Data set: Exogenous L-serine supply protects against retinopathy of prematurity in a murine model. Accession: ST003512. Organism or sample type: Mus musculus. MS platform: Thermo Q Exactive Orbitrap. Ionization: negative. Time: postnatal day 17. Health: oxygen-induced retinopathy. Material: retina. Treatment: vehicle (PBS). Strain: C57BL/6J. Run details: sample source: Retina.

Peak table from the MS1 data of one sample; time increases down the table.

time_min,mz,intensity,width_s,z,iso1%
14.33,740.186,7.1e4,10,1,24
14.33,369.589,2.8e4,10,2,28
14.35,173.008,6.0e4,26,1,6
14.35,196.893,4.1e4,60,-,-
14.35,116.950,2.5e4,27,-,-
14.35,497.064,1.4e4,8,-,-
14.38,248.972,8.1e4,229,-,-
14.40,109.039,8.6e4,33,1,5
14.40,132.055,6.8e4,33,-,-
14.40,145.051,6.3e4,33,1,7
14.40,163.061,4.4e4,31,-,-
14.40,157.050,3.1e4,31,-,-
14.40,150.066,2.3e4,33,-,-
14.40,144.055,1.3e4,15,-,-
14.40,146.071,1.3e4,33,-,-
14.40,100.925,1.3e4,66,-,-
14.40,160.050,1.2e4,15,-,-
14.42,131.035,6.8e4,31,-,-
14.42,121.051,4.1e4,31,-,-
14.42,120.055,2.8e4,34,-,-
14.42,134.035,2.4e4,33,-,-
14.42,90.009,2.4e4,12,-,-
14.42,159.066,2.3e4,31,-,-
14.42,118.040,2.3e4,15,-,-
14.42,171.066,2.2e4,31,-,-
14.42,186.077,2.2e4,33,-,-
14.42,162.066,1.5e4,33,-,-
14.42,149.045,1.3e4,38,-,-
14.42,202.072,1.2e4,14,-,-
14.44,265.147,2.8e4,12,-,-
14.44,194.955,1.5e4,15,-,-
14.44,190.072,1.3e4,33,-,-
14.49,118.926,6.5e4,82,-,-
14.49,239.114,2.7e4,10,-,-
14.51,196.903,3.2e4,59,-,-
14.51,116.904,2.8e4,30,-,-
14.51,176.894,2.7e4,30,-,-
14.51,94.962,2.3e4,40,-,-
14.51,194.855,1.7e4,34,-,-
14.51,216.852,1.5e4,44,-,-
